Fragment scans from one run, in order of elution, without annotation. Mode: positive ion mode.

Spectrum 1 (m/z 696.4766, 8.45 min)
Ion m/z: 694.5173, 693.5165, 693.4712, 675.9458, 675.4498, 652.9380, 631.4723, 531.3162, 430.2420, 299.1525, 284.1626, 249.0432, 226.9500, 206.1363, 203.1253, 158.9653, 101.0721, 87.0440
abundance: 16, 16, 20, 31, 75, 17, 17, 16, 14, 14, 14, 18, 37, 14, 35, 16, 15, 100

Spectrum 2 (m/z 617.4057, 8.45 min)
Ion m/z: 617.4076, 615.5718, 615.4309, 614.9233, 614.4187, 595.4007, 594.3935, 537.4644, 507.0124, 327.1695, 235.1597, 226.9451, 216.9234, 185.1154, 184.8893, 133.0807, 89.0638, 87.0460
abundance: 100, 8, 17, 5, 8, 5, 9, 5, 6, 5, 5, 7, 5, 5, 6, 5, 5, 5

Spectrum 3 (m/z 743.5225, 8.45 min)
Ion m/z: 740.5558, 738.5067, 679.4613, 563.3811, 554.3698, 505.3442, 467.3080, 447.2982, 305.8665, 271.1504, 244.1707, 233.1721, 214.1365, 184.8936, 115.0780, 101.0972, 99.0806, 81.0297
abundance: 48, 47, 54, 55, 58, 54, 64, 100, 78, 44, 60, 46, 54, 44, 50, 70, 50, 62

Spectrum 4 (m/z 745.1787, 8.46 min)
Ion m/z: 745.1774, 743.5165, 743.1943, 742.9982, 742.4966, 742.3464, 719.5093, 679.4516, 467.8120, 447.2922, 438.2858, 409.2635, 247.8335, 226.9501, 215.1444, 185.1225, 157.1197, 81.0305
abundance: 100, 10, 7, 7, 7, 3, 3, 3, 3, 3, 3, 4, 3, 5, 4, 3, 4, 3

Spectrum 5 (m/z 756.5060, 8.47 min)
Ion m/z: 756.5092, 754.5397, 754.4938, 754.3057, 754.0162, 753.9808, 753.5563, 752.5343, 644.4258, 532.1743, 408.7648, 389.2510, 339.7219, 233.1740, 226.9496, 184.8883, 158.9651, 101.0901
abundance: 100, 11, 5, 5, 9, 10, 8, 6, 7, 6, 5, 10, 5, 8, 13, 6, 13, 5

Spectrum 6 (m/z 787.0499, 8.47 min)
Ion m/z: 787.0466, 785.5034, 784.4216, 784.0768, 783.6124, 758.0363, 757.5205, 756.5024, 745.1539, 643.4324, 444.0026, 362.9261, 337.1096, 280.9374, 252.8778, 226.9585, 215.1389, 184.8849
abundance: 100, 17, 7, 12, 7, 13, 8, 6, 6, 6, 7, 7, 8, 6, 7, 13, 6, 7

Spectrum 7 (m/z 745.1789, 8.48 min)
Ion m/z: 745.1796, 743.5224, 743.1829, 742.9961, 742.9203, 742.5015, 741.9910, 737.8525, 737.4963, 719.4955, 563.3738, 554.3726, 505.3394, 438.2861, 389.2470, 306.2095, 215.1458, 101.0969
abundance: 100, 14, 4, 17, 4, 10, 6, 4, 3, 4, 4, 4, 4, 5, 5, 4, 3, 7

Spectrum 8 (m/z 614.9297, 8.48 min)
Ion m/z: 614.9293, 613.4196, 612.9046, 612.5193, 612.4132, 611.8906, 611.3849, 594.9070, 594.4067, 573.3655, 343.8607, 343.2213, 339.2499, 323.2372, 268.9699, 206.1340, 184.8895, 157.1243
abundance: 36, 27, 41, 16, 51, 100, 24, 16, 48, 18, 23, 18, 24, 16, 15, 15, 51, 24

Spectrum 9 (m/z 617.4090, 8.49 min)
Ion m/z: 617.4065, 615.5731, 615.4856, 615.4307, 614.9357, 614.4688, 614.4158, 596.4042, 594.4010, 582.3660, 574.3749, 515.3461, 411.3667, 337.1201, 322.2087, 175.1442, 107.9669, 81.0308
abundance: 100, 7, 4, 5, 4, 5, 4, 5, 5, 5, 4, 3, 3, 4, 4, 4, 3, 3

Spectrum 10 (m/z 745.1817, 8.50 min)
Ion m/z: 745.1808, 743.5285, 743.2008, 742.9930, 742.4958, 741.9980, 741.4850, 737.5377, 621.4125, 496.3312, 409.2521, 380.2438, 331.2159, 305.8755, 267.1806, 226.9489, 158.9631, 117.0896
abundance: 100, 14, 6, 13, 18, 3, 3, 4, 4, 3, 3, 3, 4, 4, 5, 5, 5, 5

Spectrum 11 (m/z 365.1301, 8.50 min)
Ion m/z: 365.1350, 363.2408, 363.1613, 363.0374, 356.8352, 284.2238, 281.9192, 265.2590, 252.8671, 245.2164, 243.1012, 236.9875, 230.9982, 226.9549, 184.8851, 160.9656, 158.9610, 90.9764
abundance: 100, 2, 1, 1, 1, 1, 2, 1, 1, 1, 1, 1, 1, 5, 2, 1, 10, 5

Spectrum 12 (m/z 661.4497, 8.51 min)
Ion m/z: 661.4548, 659.4695, 658.9843, 658.5827, 658.4370, 658.3736, 524.8154, 322.2359, 309.2314, 264.1639, 252.8752, 226.9502, 215.1633, 214.1416, 184.8857, 130.0991, 101.0961, 99.0805
abundance: 100, 7, 4, 5, 4, 4, 3, 4, 3, 3, 5, 3, 3, 4, 6, 3, 3, 4

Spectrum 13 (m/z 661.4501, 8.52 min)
Ion m/z: 661.4533, 659.4858, 658.9818, 658.3771, 641.4515, 593.8506, 494.9843, 420.2284, 390.9543, 365.8004, 353.0121, 320.8634, 305.8719, 252.8686, 233.0728, 184.8889, 99.0870, 81.0309
abundance: 100, 6, 5, 2, 2, 2, 2, 2, 2, 2, 2, 2, 2, 2, 3, 7, 3, 5

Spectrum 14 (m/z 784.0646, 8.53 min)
Ion m/z: 784.0606, 782.5452, 781.5094, 780.0050, 776.5499, 744.8547, 698.9742, 679.4555, 658.3288, 447.2958, 278.2479, 226.9532, 216.9269, 215.1426, 175.1306, 117.0914, 115.0708, 87.0446
abundance: 100, 14, 13, 13, 12, 13, 25, 14, 11, 15, 13, 26, 14, 11, 14, 27, 12, 17

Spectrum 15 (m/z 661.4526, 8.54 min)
Ion m/z: 661.4512, 659.5700, 659.4717, 658.9895, 658.9565, 644.7588, 591.4980, 480.6934, 456.8567, 456.8394, 320.8673, 318.2942, 233.0767, 226.9511, 206.1319, 184.8889, 128.9615, 90.9791
abundance: 100, 3, 3, 6, 4, 3, 4, 3, 3, 3, 3, 2, 2, 4, 3, 8, 4, 3

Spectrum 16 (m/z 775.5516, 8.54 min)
Ion m/z: 775.5479, 773.5305, 771.5912, 737.5003, 488.3324, 389.2495, 353.2351, 337.1054, 291.2186, 273.1823, 244.1660, 233.1725, 215.1418, 213.1788, 186.1294, 176.1400, 175.1307, 117.0904
abundance: 15, 23, 16, 27, 21, 14, 13, 28, 19, 15, 23, 19, 24, 16, 24, 19, 68, 100

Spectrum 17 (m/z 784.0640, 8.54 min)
Ion m/z: 784.0660, 782.5512, 781.5247, 780.5225, 736.5024, 721.0176, 709.2428, 628.3169, 588.5181, 564.3791, 563.3617, 444.8519, 337.0998, 313.1936, 273.1886, 233.1755, 204.9157, 158.9679
abundance: 100, 17, 17, 17, 18, 16, 14, 14, 13, 14, 14, 17, 14, 17, 13, 24, 16, 15

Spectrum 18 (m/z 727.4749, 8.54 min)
Ion m/z: 727.4728, 725.8250, 725.5061, 724.9963, 724.8121, 705.4783, 704.4733, 685.4334, 523.4089, 399.2481, 229.1422, 226.9477, 203.1344, 184.8868, 175.1316, 126.0896, 117.0904, 81.0313
abundance: 100, 5, 18, 11, 4, 4, 7, 9, 4, 3, 3, 4, 4, 5, 4, 3, 4, 6

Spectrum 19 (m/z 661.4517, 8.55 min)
Ion m/z: 661.4537, 659.4729, 658.4817, 658.1146, 524.8220, 495.2679, 456.8329, 346.7916, 345.2097, 252.8796, 226.9498, 218.9161, 215.1712, 184.8922, 158.9653, 157.1233, 157.1020, 87.0448
abundance: 100, 4, 3, 3, 3, 2, 3, 2, 2, 3, 3, 3, 3, 8, 4, 4, 2, 3

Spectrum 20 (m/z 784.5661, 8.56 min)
Ion m/z: 784.5691, 781.5441, 780.5507, 776.0865, 775.5391, 763.4988, 748.5078, 679.4758, 674.3765, 603.4062, 447.2936, 365.1284, 360.2509, 233.1748, 226.9531, 216.9192, 175.1336, 117.0894
abundance: 100, 32, 30, 29, 42, 29, 25, 57, 25, 27, 47, 27, 34, 57, 26, 30, 68, 49

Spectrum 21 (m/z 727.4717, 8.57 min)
Ion m/z: 727.4721, 725.8289, 725.4958, 725.4345, 724.9985, 724.8909, 709.4839, 705.4692, 704.9778, 704.4640, 686.4370, 685.4380, 589.3474, 287.1868, 258.1704, 226.9496, 184.8888, 87.0441
abundance: 100, 2, 11, 1, 12, 1, 1, 1, 2, 1, 2, 1, 1, 1, 2, 1, 2, 6

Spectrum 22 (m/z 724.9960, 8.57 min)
Ion m/z: 724.9975, 723.1810, 722.5580, 722.5174, 720.1728, 705.4678, 704.4724, 675.9443, 456.8328, 362.9194, 320.8677, 258.1639, 238.1668, 229.1409, 175.1301, 135.0028, 117.0920, 87.0433
abundance: 100, 19, 20, 16, 17, 19, 68, 25, 16, 15, 26, 17, 19, 24, 16, 17, 31, 76

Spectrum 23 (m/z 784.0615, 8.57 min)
Ion m/z: 784.0658, 781.5706, 780.5148, 756.7811, 737.5070, 503.3201, 447.2920, 389.2521, 360.2478, 302.7054, 302.2113, 291.2219, 272.1842, 226.9628, 175.1357, 158.9675, 117.0901, 81.0297
abundance: 100, 30, 22, 18, 30, 18, 50, 29, 18, 17, 20, 20, 18, 22, 22, 20, 31, 25

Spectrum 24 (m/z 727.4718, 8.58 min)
Ion m/z: 727.4730, 725.7991, 725.4996, 725.1412, 724.9942, 705.4713, 704.9722, 704.4714, 682.5136, 420.8849, 337.1087, 226.9497, 203.1269, 200.1233, 175.1318, 101.0974, 99.0783, 87.0432
abundance: 100, 1, 8, 1, 9, 1, 3, 2, 1, 1, 1, 2, 1, 2, 1, 1, 1, 5

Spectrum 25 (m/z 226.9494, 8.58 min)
Ion m/z: 173.0926, 169.0743, 167.1774, 158.9649, 138.0560, 111.1170, 90.9750
abundance: 8, 8, 6, 19, 6, 5, 100

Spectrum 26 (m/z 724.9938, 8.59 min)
Ion m/z: 724.9929, 722.5136, 704.9602, 704.4942, 704.4554, 681.4585, 675.9688, 524.8259, 359.1978, 271.1494, 226.1177, 200.1256, 184.8864, 158.9669, 137.1007, 117.0882, 115.0717, 87.0446
abundance: 100, 13, 12, 17, 15, 19, 15, 10, 10, 14, 12, 15, 15, 12, 12, 20, 13, 70

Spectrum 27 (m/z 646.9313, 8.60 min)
Ion m/z: 646.9321, 644.4762, 644.4106, 643.9558, 643.4479, 625.4152, 623.4240, 615.4850, 590.9794, 582.3511, 517.8724, 412.0670, 337.1056, 293.2069, 222.9884, 193.1151, 166.1259, 158.9651
abundance: 100, 12, 10, 23, 9, 6, 8, 7, 8, 7, 6, 9, 87, 9, 10, 6, 8, 9

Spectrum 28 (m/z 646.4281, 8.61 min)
Ion m/z: 646.4276, 644.4582, 643.9525, 643.5094, 643.4329, 643.3361, 624.4306, 623.9712, 578.1458, 343.2218, 337.1042, 311.9451, 252.8746, 209.1177, 206.1357, 157.1211, 99.0806, 81.0313
abundance: 100, 8, 18, 5, 3, 4, 3, 3, 3, 3, 14, 4, 4, 3, 3, 5, 5, 5

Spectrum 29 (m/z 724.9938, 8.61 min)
Ion m/z: 724.9969, 721.5187, 706.9934, 705.4724, 704.9733, 704.4728, 685.4296, 631.3951, 324.0435, 317.8889, 252.8764, 252.8476, 184.8918, 165.0958, 145.0873, 137.1082, 88.0442, 87.0436
abundance: 100, 12, 15, 33, 15, 49, 26, 28, 12, 13, 15, 15, 28, 13, 18, 14, 17, 60

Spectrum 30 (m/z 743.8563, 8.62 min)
Ion m/z: 741.9901, 741.5359, 741.4853, 737.4955, 661.4483, 525.8505, 496.3295, 472.9027, 445.2851, 438.2910, 389.2440, 364.2468, 305.8721, 267.1777, 226.9424, 88.0447, 87.0432, 81.0264
abundance: 100, 38, 62, 60, 41, 39, 73, 59, 45, 45, 36, 45, 41, 34, 40, 38, 45, 35

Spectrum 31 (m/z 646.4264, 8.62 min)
Ion m/z: 646.4289, 644.4659, 643.9575, 643.5980, 623.4296, 439.1652, 338.1122, 337.1010, 237.1461, 226.9498, 215.1564, 206.1394, 185.8896, 184.8857, 158.1197, 157.1230, 154.8910, 90.9757
abundance: 100, 5, 9, 3, 5, 2, 3, 11, 2, 2, 2, 4, 2, 2, 2, 3, 3, 3

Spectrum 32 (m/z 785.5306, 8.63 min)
Ion m/z: 785.5358, 783.5958, 783.5494, 783.4849, 783.0535, 782.5327, 764.1889, 736.5083, 679.4552, 621.4106, 563.3752, 447.2985, 390.2324, 389.2446, 365.1309, 226.9488, 213.1072, 157.1044
abundance: 100, 8, 7, 6, 6, 7, 7, 5, 6, 5, 9, 5, 5, 6, 11, 11, 5, 8

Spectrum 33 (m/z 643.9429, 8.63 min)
Ion m/z: 642.4164, 641.9198, 641.4982, 641.4225, 640.9084, 640.6262, 640.4847, 640.4089, 624.4132, 611.9250, 478.3520, 436.9976, 264.9281, 247.2003, 243.9362, 233.1704, 233.0719, 170.9937
abundance: 15, 36, 32, 42, 28, 11, 13, 100, 11, 17, 12, 12, 13, 10, 10, 10, 9, 11

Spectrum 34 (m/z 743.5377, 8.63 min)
Ion m/z: 741.9839, 741.5383, 741.4952, 738.5151, 679.4611, 583.3929, 582.3690, 538.9261, 525.3444, 496.3275, 447.2873, 409.2669, 359.7944, 331.1986, 305.8734, 267.1757, 186.1249, 101.0989
abundance: 98, 65, 84, 94, 85, 83, 63, 59, 70, 59, 88, 93, 83, 61, 82, 61, 100, 79

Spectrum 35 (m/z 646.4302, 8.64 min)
Ion m/z: 646.4270, 644.4526, 643.9471, 623.9412, 623.4310, 477.3489, 446.8097, 362.9215, 352.7948, 338.1091, 337.1051, 293.7106, 264.1846, 243.9401, 226.9540, 157.1247, 128.0800, 92.0629
abundance: 100, 6, 8, 2, 3, 3, 2, 2, 2, 2, 6, 2, 2, 2, 2, 3, 2, 2

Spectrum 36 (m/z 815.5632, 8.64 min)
Ion m/z: 815.5629, 813.5192, 812.6061, 796.6698, 796.5270, 787.0416, 786.5400, 660.2695, 553.5526, 552.5309, 551.0961, 426.9575, 422.8451, 402.9428, 365.1404, 244.1623, 226.9500, 226.8704
abundance: 100, 7, 10, 7, 9, 14, 9, 7, 8, 8, 6, 7, 7, 7, 12, 10, 11, 8

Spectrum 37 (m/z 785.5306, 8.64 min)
Ion m/z: 785.5304, 783.5947, 783.5517, 776.0517, 775.5570, 619.4171, 503.3209, 432.8841, 387.0036, 367.1458, 365.1360, 337.0996, 313.2083, 302.8246, 271.1411, 226.9520, 159.1382, 115.0735
abundance: 100, 5, 9, 5, 7, 5, 5, 6, 5, 5, 14, 7, 5, 5, 5, 15, 5, 5

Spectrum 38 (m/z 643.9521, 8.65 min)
Ion m/z: 642.4346, 641.9481, 641.4617, 641.4019, 640.9148, 640.4104, 623.4127, 617.4085, 430.2745, 336.9658, 336.9293, 309.2782, 284.8209, 226.9469, 225.1528, 184.8904, 99.0778, 81.0308
abundance: 33, 42, 36, 64, 100, 87, 24, 37, 23, 22, 34, 30, 21, 21, 28, 23, 30, 50

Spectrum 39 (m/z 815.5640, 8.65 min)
Ion m/z: 815.5603, 813.5870, 813.4827, 813.0828, 812.5507, 786.5297, 778.5202, 650.6924, 612.4214, 552.5469, 505.3345, 468.3197, 305.8800, 274.9444, 267.1867, 226.9489, 175.1347, 158.9627
abundance: 100, 5, 2, 4, 3, 2, 2, 2, 2, 2, 3, 2, 4, 2, 2, 5, 4, 2

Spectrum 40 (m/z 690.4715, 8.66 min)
Ion m/z: 690.4754, 688.5195, 687.4594, 686.9542, 669.4308, 667.4474, 486.9117, 455.9531, 420.9024, 284.8132, 226.9520, 216.9230, 206.1382, 200.1180, 184.8842, 156.1038, 142.9367, 140.0205
abundance: 100, 12, 17, 7, 8, 8, 7, 10, 17, 9, 37, 16, 12, 7, 9, 12, 7, 7

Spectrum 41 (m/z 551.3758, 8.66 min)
Ion m/z: 549.6071, 549.4808, 548.2885, 512.3089, 489.3208, 392.2743, 359.1887, 284.8036, 268.3023, 264.8810, 247.8325, 245.9960, 226.8455, 213.1129, 113.1283, 99.0717, 81.0327, 80.9492
abundance: 34, 100, 51, 48, 38, 51, 40, 32, 47, 34, 45, 37, 32, 38, 45, 41, 36, 42

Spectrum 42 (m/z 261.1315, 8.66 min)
Ion m/z: 261.1278, 242.0194, 204.0628, 190.0863, 189.0943, 174.0637, 169.0978, 149.0810, 87.9822
abundance: 100, 4, 4, 5, 8, 5, 4, 4, 10

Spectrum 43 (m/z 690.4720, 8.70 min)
Ion m/z: 690.4715, 688.5089, 688.3480, 688.0010, 687.5068, 687.4510, 686.8701, 566.3751, 420.9110, 357.1802, 293.2086, 226.9473, 217.0857, 216.9205, 206.1356, 200.9482, 158.9664, 157.1231
abundance: 100, 3, 2, 4, 2, 2, 3, 2, 3, 2, 2, 2, 2, 2, 3, 3, 3, 4

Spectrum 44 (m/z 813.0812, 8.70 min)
Ion m/z: 813.0878, 810.6050, 809.6015, 805.0647, 792.0447, 790.0036, 789.0556, 778.4619, 740.0003, 503.3081, 448.2887, 320.8611, 264.2672, 226.9521, 215.1468, 186.1236, 117.0889, 101.0904
abundance: 100, 29, 21, 31, 19, 22, 18, 19, 21, 22, 23, 22, 23, 61, 20, 21, 26, 29

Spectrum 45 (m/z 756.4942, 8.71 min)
Ion m/z: 756.4946, 754.8668, 754.5128, 754.1877, 754.0146, 753.6039, 733.9867, 733.4926, 704.4697, 690.6032, 345.2237, 337.1063, 287.1814, 229.1459, 226.9539, 203.1292, 157.1240, 87.0441
abundance: 100, 1, 11, 3, 10, 1, 3, 6, 2, 1, 1, 3, 2, 2, 2, 2, 1, 6

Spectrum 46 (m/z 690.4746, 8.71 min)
Ion m/z: 690.4743, 688.5188, 687.9761, 687.4670, 679.9882, 670.9725, 669.4469, 654.5421, 612.9066, 568.4548, 454.9923, 294.9396, 226.9545, 218.9232, 184.8943, 158.9588, 115.0722, 90.9778
abundance: 100, 2, 4, 3, 2, 2, 3, 2, 2, 2, 2, 2, 4, 2, 2, 2, 1, 3

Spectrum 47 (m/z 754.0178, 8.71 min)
Ion m/z: 754.0127, 752.5146, 752.0425, 751.5186, 750.5576, 750.5046, 738.7209, 734.4879, 733.9863, 733.4900, 704.4706, 691.6075, 337.1080, 284.7003, 258.1665, 226.9520, 203.1284, 87.0423
abundance: 100, 15, 10, 26, 10, 9, 12, 21, 13, 52, 18, 10, 46, 10, 14, 20, 10, 21

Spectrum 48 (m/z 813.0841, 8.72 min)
Ion m/z: 813.0891, 811.0967, 810.6734, 810.6125, 809.5493, 619.3992, 514.8659, 478.8392, 448.8401, 409.0513, 389.2531, 311.9298, 306.2006, 244.1681, 233.1803, 197.1126, 184.8869, 117.0921
abundance: 100, 30, 32, 28, 22, 35, 22, 23, 21, 26, 22, 23, 26, 33, 27, 26, 33, 59

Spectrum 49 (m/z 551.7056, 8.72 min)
Ion m/z: 551.7043, 550.0864, 549.4146, 548.4029, 545.9399, 438.2937, 399.1064, 380.9598, 354.1982, 338.2994, 312.1841, 299.3472, 298.3465, 226.9493, 218.9409, 142.9370, 133.0903, 117.0893
abundance: 100, 3, 3, 3, 4, 3, 4, 5, 3, 3, 3, 3, 7, 7, 4, 7, 5, 7

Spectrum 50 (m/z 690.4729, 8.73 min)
Ion m/z: 690.4753, 688.4813, 687.9777, 687.4760, 669.4722, 611.3934, 525.1472, 430.9131, 422.9007, 420.8789, 420.7897, 362.9279, 252.8765, 233.1707, 226.9520, 184.8869, 158.9643, 81.0283
abundance: 100, 6, 3, 2, 4, 2, 2, 3, 2, 2, 2, 2, 3, 3, 3, 2, 4, 4

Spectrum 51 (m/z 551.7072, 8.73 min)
Ion m/z: 551.7080, 549.4769, 536.9906, 534.0452, 506.3501, 452.4866, 425.9949, 414.8584, 400.2701, 362.2311, 299.3474, 298.3416, 288.1830, 282.8834, 233.1774, 184.8832, 144.0024, 87.0459
abundance: 100, 5, 4, 4, 5, 4, 4, 5, 6, 4, 4, 5, 3, 3, 4, 5, 4, 5

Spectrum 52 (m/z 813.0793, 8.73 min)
Ion m/z: 813.0828, 811.5297, 810.5430, 796.5482, 792.0450, 679.4716, 563.3748, 505.3341, 447.2920, 390.2556, 302.2092, 226.9517, 215.1429, 186.1242, 184.8902, 184.0694, 175.1340, 117.0915
abundance: 100, 17, 16, 16, 20, 26, 16, 25, 33, 27, 18, 30, 16, 20, 18, 21, 22, 65

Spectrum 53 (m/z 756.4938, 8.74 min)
Ion m/z: 756.4941, 754.8467, 754.5141, 754.0209, 735.0063, 734.5031, 733.9938, 733.4902, 704.9786, 704.4772, 345.2380, 338.1094, 337.1035, 287.1756, 267.1729, 258.1624, 200.1234, 87.0436
abundance: 100, 1, 10, 11, 1, 1, 4, 5, 1, 1, 1, 1, 3, 1, 1, 1, 1, 4

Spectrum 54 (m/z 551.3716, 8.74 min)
Ion m/z: 551.3715, 549.4330, 548.8638, 543.3889, 471.3667, 458.2832, 446.7361, 446.7047, 314.2000, 298.3489, 296.3318, 295.2621, 242.1785, 203.0996, 181.9336, 133.0837, 117.0904, 80.9486
abundance: 100, 2, 3, 3, 3, 2, 2, 3, 3, 7, 4, 2, 2, 3, 2, 2, 2, 2

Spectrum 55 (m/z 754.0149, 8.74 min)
Ion m/z: 754.0189, 751.5294, 751.4998, 750.4869, 734.5028, 733.9883, 733.4879, 709.4935, 705.9709, 417.2136, 346.7943, 342.7339, 338.1102, 337.1049, 299.1483, 203.1236, 184.0704, 87.0451
abundance: 100, 16, 19, 16, 41, 76, 89, 16, 15, 16, 18, 15, 14, 30, 18, 26, 18, 79

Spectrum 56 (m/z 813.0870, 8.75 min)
Ion m/z: 813.0892, 809.5577, 807.5625, 805.0688, 737.5215, 621.4143, 505.3232, 389.2520, 346.7905, 302.2096, 273.1906, 233.1735, 226.9461, 215.1497, 175.1303, 117.0911, 87.0435, 81.0327
abundance: 100, 14, 15, 15, 20, 21, 21, 28, 14, 22, 28, 17, 29, 18, 23, 39, 19, 16

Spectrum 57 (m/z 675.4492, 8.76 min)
Ion m/z: 675.4478, 673.9280, 673.4773, 672.9621, 671.4556, 652.9600, 636.4309, 632.4087, 608.7441, 472.9084, 365.1298, 338.1173, 337.1019, 306.8795, 235.1579, 218.9192, 200.9530, 157.1228
abundance: 100, 5, 13, 7, 3, 4, 3, 3, 3, 3, 13, 5, 6, 3, 5, 3, 3, 4

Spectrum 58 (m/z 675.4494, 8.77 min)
Ion m/z: 675.4504, 673.4844, 672.9691, 672.6465, 672.5330, 652.9416, 652.4412, 652.0871, 410.7561, 365.1309, 344.2201, 337.8481, 337.1029, 234.1798, 193.1286, 184.8873, 139.0753, 99.0796
abundance: 100, 9, 6, 2, 4, 8, 2, 3, 2, 10, 2, 2, 11, 2, 2, 3, 3, 5

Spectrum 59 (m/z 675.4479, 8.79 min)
Ion m/z: 675.4505, 673.5146, 672.9761, 672.9357, 672.6363, 672.5153, 671.4410, 652.9457, 652.4443, 640.2419, 371.2358, 365.1387, 337.0992, 265.9634, 257.1475, 223.1531, 200.9485, 157.1245
abundance: 100, 5, 9, 5, 2, 3, 2, 2, 4, 2, 4, 14, 6, 2, 2, 2, 5, 3

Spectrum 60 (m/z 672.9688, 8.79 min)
Ion m/z: 672.9764, 671.4476, 670.4372, 669.9369, 669.6271, 669.4410, 669.3334, 646.9530, 443.3421, 426.3257, 337.1074, 336.9276, 273.2078, 264.1838, 226.9487, 206.1385, 184.8896, 132.1059
abundance: 56, 18, 78, 100, 18, 42, 25, 32, 21, 16, 23, 24, 18, 25, 22, 22, 17, 17

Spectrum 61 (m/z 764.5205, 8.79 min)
Ion m/z: 764.5270, 763.0115, 762.8653, 762.5292, 761.5380, 746.1948, 745.5026, 745.1798, 744.8477, 727.4673, 430.9048, 422.9001, 362.9236, 352.8028, 337.1071, 226.9519, 216.9203, 158.9634
abundance: 100, 17, 26, 24, 24, 24, 37, 62, 17, 13, 14, 14, 14, 20, 20, 27, 18, 26

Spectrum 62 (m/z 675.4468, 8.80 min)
Ion m/z: 675.4506, 673.4886, 672.9430, 672.4207, 652.4662, 640.4393, 631.3896, 605.5610, 365.1352, 353.2333, 337.1091, 320.8629, 235.1565, 228.8154, 200.9486, 184.8889, 158.9642, 99.0797
abundance: 100, 7, 3, 2, 4, 2, 2, 4, 10, 2, 8, 6, 3, 3, 3, 3, 3, 5

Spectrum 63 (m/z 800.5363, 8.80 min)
Ion m/z: 800.5453, 798.5758, 797.5446, 797.3831, 778.0420, 744.8328, 738.5306, 679.4645, 563.3815, 498.9006, 302.2047, 252.8745, 226.9505, 186.1252, 184.8890, 133.0853, 117.0916, 99.0797
abundance: 100, 14, 32, 14, 17, 26, 13, 17, 17, 15, 16, 14, 62, 20, 14, 14, 29, 20

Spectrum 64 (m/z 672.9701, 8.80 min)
Ion m/z: 672.9781, 671.4495, 670.9640, 670.9199, 670.4593, 670.4174, 670.2232, 669.9283, 669.4313, 669.3115, 652.9587, 652.4557, 641.4127, 623.4006, 389.2250, 262.8616, 226.9465, 216.9202
abundance: 28, 20, 20, 20, 45, 15, 18, 100, 54, 12, 13, 38, 12, 14, 11, 11, 14, 13

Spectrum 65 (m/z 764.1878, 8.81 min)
Ion m/z: 764.1942, 762.6107, 762.5349, 745.5211, 745.1844, 744.8429, 727.9637, 698.4631, 684.5187, 670.9592, 530.3465, 430.9326, 337.1064, 226.9506, 216.9241, 184.8881, 101.0719, 81.0322
abundance: 100, 14, 48, 52, 57, 76, 22, 15, 13, 13, 15, 16, 23, 39, 18, 13, 57, 14

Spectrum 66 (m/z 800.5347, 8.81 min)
Ion m/z: 800.5362, 798.5579, 798.0652, 797.5003, 796.5048, 778.5427, 777.5339, 745.8500, 745.1846, 744.8424, 738.5626, 634.8804, 447.2895, 362.9273, 226.9504, 215.1420, 158.9669, 117.0926
abundance: 100, 16, 7, 7, 8, 7, 9, 10, 12, 8, 14, 9, 7, 10, 18, 10, 9, 8

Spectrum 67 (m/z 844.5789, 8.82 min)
Ion m/z: 844.5823, 842.2520, 842.0936, 841.9218, 841.6699, 841.5667, 841.2321, 840.8972, 816.0654, 815.5529, 815.0342, 814.5508, 366.1371, 365.1376, 352.8029, 226.9459, 200.9516, 175.1424
abundance: 100, 16, 15, 11, 14, 43, 41, 31, 16, 38, 13, 19, 13, 18, 10, 23, 10, 10

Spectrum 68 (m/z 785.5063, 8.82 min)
Ion m/z: 783.6215, 783.5366, 783.0396, 781.8772, 781.5292, 765.5151, 764.1917, 763.8559, 763.0260, 762.5097, 756.4965, 734.4755, 698.9512, 365.1569, 365.1354, 226.9551, 184.8796, 184.0652
abundance: 55, 78, 61, 48, 47, 61, 52, 53, 56, 100, 50, 60, 53, 55, 61, 60, 80, 45

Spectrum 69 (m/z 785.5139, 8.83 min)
Ion m/z: 785.5157, 783.6000, 783.5375, 783.0311, 782.5147, 764.1853, 763.9983, 763.5113, 763.0184, 762.5132, 757.0130, 430.9055, 365.1364, 252.8734, 226.9490, 184.8894, 117.0916, 87.0395
abundance: 100, 4, 12, 13, 5, 5, 4, 8, 7, 3, 4, 3, 6, 3, 5, 3, 3, 3

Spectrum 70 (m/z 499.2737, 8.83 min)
Ion m/z: 499.2744, 497.3831, 497.3157, 497.2827, 387.8225, 365.1354, 363.9335, 362.9243, 326.9092, 296.9914, 252.8727, 227.9565, 226.9514, 184.8859, 177.0138, 162.9041, 158.9643, 90.9767
abundance: 44, 19, 14, 8, 9, 8, 8, 22, 7, 12, 7, 11, 100, 26, 8, 8, 38, 23

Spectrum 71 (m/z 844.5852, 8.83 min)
Ion m/z: 844.5821, 842.6631, 842.5986, 842.2361, 842.1031, 841.9127, 841.6761, 841.5742, 841.4077, 841.2294, 840.9277, 816.0774, 815.5611, 756.8198, 365.1391, 282.2547, 226.9519, 184.8785
abundance: 100, 4, 11, 5, 9, 15, 6, 27, 5, 7, 4, 10, 9, 5, 14, 5, 7, 4

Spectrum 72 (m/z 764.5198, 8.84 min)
Ion m/z: 764.5276, 763.0110, 762.6022, 762.5238, 762.2097, 745.5048, 745.1888, 744.8491, 744.4899, 727.4758, 646.4084, 480.7019, 422.8882, 344.7656, 338.1148, 226.9538, 195.1009, 158.9635
abundance: 100, 15, 9, 13, 9, 18, 14, 21, 9, 10, 9, 8, 10, 8, 9, 21, 9, 8

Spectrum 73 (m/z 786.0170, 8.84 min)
Ion m/z: 786.0163, 784.0427, 783.8567, 783.5375, 783.0389, 782.5054, 764.8790, 764.5281, 764.0276, 763.8356, 763.5230, 763.0286, 762.5022, 733.5013, 226.9494, 184.8858, 117.0931, 87.0436
abundance: 100, 11, 2, 16, 22, 3, 2, 5, 2, 3, 3, 3, 6, 3, 5, 3, 3, 11

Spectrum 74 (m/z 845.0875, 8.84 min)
Ion m/z: 845.0862, 843.5638, 842.6311, 842.2491, 842.0945, 841.6674, 841.5905, 841.2181, 840.8957, 822.2468, 815.5592, 807.9974, 685.6385, 431.2841, 365.1351, 301.2850, 226.9519, 117.0894
abundance: 100, 10, 6, 4, 7, 6, 7, 5, 3, 3, 9, 4, 3, 3, 6, 4, 11, 5

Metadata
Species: Homo sapiens
Instrument: maXis
Run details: material: feces
Title: Danone fermentation study
